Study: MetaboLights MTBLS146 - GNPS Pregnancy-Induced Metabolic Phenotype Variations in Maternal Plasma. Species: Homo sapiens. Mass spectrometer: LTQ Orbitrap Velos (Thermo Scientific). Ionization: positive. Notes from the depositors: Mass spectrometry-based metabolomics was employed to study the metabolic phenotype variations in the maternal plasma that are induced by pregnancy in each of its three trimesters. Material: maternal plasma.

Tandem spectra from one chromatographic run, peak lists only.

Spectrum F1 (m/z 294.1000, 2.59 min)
132.0768 <0.17>
133.0925 <0.08>
160.1124 <1.00>
161.0633 <0.56>
247.1127 <0.07>
248.1445 <0.10>

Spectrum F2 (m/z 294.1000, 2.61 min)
132.0950 <0.17>
133.0962 <0.08>
160.0789 <1.00>
161.0719 <0.62>
247.1776 <0.06>
248.1685 <0.10>

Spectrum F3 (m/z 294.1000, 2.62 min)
132.0915 <0.18>
133.0784 <0.08>
160.0541 <1.00>
161.0819 <0.57>
247.1583 <0.07>
248.1373 <0.09>

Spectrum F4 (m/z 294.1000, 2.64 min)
132.1265 <0.16>
133.1133 <0.09>
160.0783 <1.00>
161.0614 <0.70>
247.1776 <0.06>
248.1534 <0.10>

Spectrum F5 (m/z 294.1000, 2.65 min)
132.1147 <0.17>
133.1310 <0.07>
160.0897 <1.00>
161.0768 <0.57>
247.1625 <0.07>
248.1361 <0.09>

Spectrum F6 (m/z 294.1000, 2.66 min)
132.1139 <0.19>
133.0940 <0.09>
160.0829 <1.00>
161.0673 <0.68>
247.1645 <0.06>
248.1471 <0.12>

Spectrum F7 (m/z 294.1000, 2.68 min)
132.1174 <0.16>
133.1200 <0.07>
160.1221 <1.00>
161.0869 <0.62>
247.1710 <0.07>
248.1715 <0.10>

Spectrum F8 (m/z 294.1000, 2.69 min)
132.0897 <0.18>
133.1070 <0.07>
160.0860 <1.00>
161.0573 <0.66>
247.1302 <0.07>
248.1298 <0.10>

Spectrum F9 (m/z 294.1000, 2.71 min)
132.0618 <0.18>
133.0402 <0.09>
160.0355 <1.00>
161.0597 <0.77>
247.1147 <0.07>
248.1119 <0.13>

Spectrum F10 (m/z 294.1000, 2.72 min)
132.0958 <0.18>
133.0994 <0.07>
160.0544 <1.00>
161.0389 <0.59>
247.1316 <0.07>
248.1405 <0.09>

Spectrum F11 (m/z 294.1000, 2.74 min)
132.0682 <0.18>
133.0778 <0.07>
160.0398 <1.00>
161.0386 <0.53>
247.1122 <0.07>
248.1215 <0.08>

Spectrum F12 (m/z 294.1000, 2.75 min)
132.0847 <0.17>
133.0865 <0.07>
160.0829 <1.00>
161.0489 <0.52>
247.1401 <0.07>
248.1341 <0.09>

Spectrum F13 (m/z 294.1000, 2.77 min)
132.1170 <0.17>
133.1233 <0.09>
160.0839 <1.00>
161.0549 <0.73>
247.1245 <0.06>
248.1597 <0.11>

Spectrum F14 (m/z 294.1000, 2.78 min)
132.0991 <0.18>
133.1000 <0.10>
160.0877 <1.00>
161.0497 <0.74>
247.1248 <0.07>
248.1526 <0.12>

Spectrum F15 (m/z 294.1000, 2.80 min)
132.0833 <0.17>
133.1012 <0.07>
160.0660 <1.00>
161.0417 <0.54>
247.1554 <0.07>
248.1462 <0.08>

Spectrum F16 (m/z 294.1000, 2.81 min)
132.0888 <0.18>
133.0741 <0.05>
160.0709 <1.00>
161.0482 <0.39>
247.1388 <0.07>
248.1326 <0.06>

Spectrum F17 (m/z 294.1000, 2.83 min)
132.1144 <0.18>
133.1051 <0.09>
160.0779 <1.00>
161.0672 <0.68>
247.1559 <0.07>
248.1363 <0.11>

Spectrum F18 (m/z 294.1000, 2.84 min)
132.1288 <0.17>
133.1666 <0.08>
160.0949 <1.00>
161.0970 <0.58>
247.1836 <0.08>
248.1784 <0.10>

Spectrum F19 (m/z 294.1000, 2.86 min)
132.0980 <0.15>
133.1092 <0.10>
160.1047 <1.00>
161.0604 <0.69>
247.1303 <0.06>
248.1392 <0.11>

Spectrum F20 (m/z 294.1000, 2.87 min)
132.0604 <0.16>
133.0638 <0.05>
160.0363 <1.00>
161.0292 <0.41>
247.1178 <0.09>
248.1306 <0.06>

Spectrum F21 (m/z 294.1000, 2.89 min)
132.0876 <0.19>
133.1003 <0.09>
160.0679 <1.00>
161.0718 <0.76>
247.1550 <0.07>
248.1576 <0.11>

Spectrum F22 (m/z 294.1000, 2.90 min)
132.0790 <0.19>
133.0618 <0.07>
160.0766 <1.00>
161.0634 <0.55>
247.1371 <0.07>
248.1141 <0.10>

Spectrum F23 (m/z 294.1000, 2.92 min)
132.0762 <0.17>
133.0556 <0.09>
160.0813 <1.00>
161.0346 <0.73>
247.1067 <0.07>
248.0972 <0.10>

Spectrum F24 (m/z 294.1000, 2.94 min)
132.0940 <0.18>
133.0898 <0.07>
160.0729 <1.00>
161.0694 <0.49>
247.1362 <0.08>
248.1474 <0.06>

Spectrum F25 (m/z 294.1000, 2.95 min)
132.0870 <0.19>
133.0749 <0.07>
160.0440 <1.00>
161.0524 <0.58>
247.1595 <0.08>
248.1185 <0.09>

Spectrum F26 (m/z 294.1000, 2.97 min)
132.1114 <0.16>
133.1301 <0.07>
160.1161 <1.00>
161.0966 <0.68>
247.1937 <0.07>
248.1984 <0.11>

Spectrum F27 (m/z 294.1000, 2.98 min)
132.0766 <0.18>
133.1040 <0.07>
160.0843 <1.00>
161.0535 <0.55>
247.1641 <0.07>
248.1472 <0.08>

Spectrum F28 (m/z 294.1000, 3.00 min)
132.0886 <0.19>
133.0948 <0.09>
160.0867 <1.00>
161.0588 <0.71>
247.1389 <0.07>
248.1467 <0.12>

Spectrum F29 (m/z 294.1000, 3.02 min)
132.0727 <0.17>
133.0851 <0.07>
160.0576 <1.00>
161.0446 <0.49>
247.1164 <0.08>
248.1210 <0.07>

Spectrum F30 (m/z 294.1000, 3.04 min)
132.1228 <0.17>
133.1394 <0.08>
160.1240 <1.00>
161.0963 <0.73>
247.1852 <0.07>
248.1491 <0.11>

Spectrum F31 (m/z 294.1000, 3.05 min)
132.0751 <0.17>
133.0727 <0.10>
160.0648 <1.00>
161.0583 <0.76>
247.1301 <0.06>
248.1247 <0.12>

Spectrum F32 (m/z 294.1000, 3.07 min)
132.1253 <0.17>
133.1175 <0.07>
160.1050 <1.00>
161.0582 <0.49>
247.1353 <0.07>
248.1672 <0.08>

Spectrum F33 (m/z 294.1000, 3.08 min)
132.0933 <0.18>
133.0801 <0.10>
160.1114 <1.00>
161.0465 <0.75>
247.1367 <0.06>
248.1363 <0.13>

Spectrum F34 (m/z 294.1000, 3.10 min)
132.1039 <0.17>
133.0958 <0.06>
160.0760 <1.00>
161.0723 <0.48>
247.1342 <0.08>
248.1355 <0.08>

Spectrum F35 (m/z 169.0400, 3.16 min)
123.1423 <0.04>
125.0881 <0.03>
126.1082 <0.07>
141.0810 <1.00>
142.1507 <0.02>
151.1060 <0.12>
152.0560 <0.33>

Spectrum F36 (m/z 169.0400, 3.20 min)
123.1215 <0.05>
125.1458 <0.03>
126.0869 <0.07>
127.1082 <0.02>
141.0526 <1.00>
142.0824 <0.02>
151.1019 <0.13>
152.0447 <0.32>

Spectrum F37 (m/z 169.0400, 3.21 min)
109.0562 <0.02>
123.0781 <0.05>
125.0636 <0.03>
126.0952 <0.07>
141.0225 <1.00>
141.9780 <0.03>
151.0233 <0.11>
151.9944 <0.35>

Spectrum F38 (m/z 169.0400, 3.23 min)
123.1522 <0.05>
125.1385 <0.02>
126.0795 <0.08>
141.0902 <1.00>
142.1273 <0.05>
151.1046 <0.11>
152.0506 <0.32>

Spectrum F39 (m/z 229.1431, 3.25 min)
70.0753 <0.02>
101.1226 <0.02>
111.0435 <0.07>
129.1003 <0.34>
141.1060 <0.04>
142.1003 <0.13>
147.0855 <0.42>
193.1133 <0.13>
211.1293 <1.00>

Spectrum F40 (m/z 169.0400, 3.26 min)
109.1055 <0.03>
125.0874 <0.04>
126.0384 <0.08>
127.1187 <0.03>
141.0288 <1.00>
142.0530 <0.03>
151.0649 <0.11>
151.9980 <0.35>
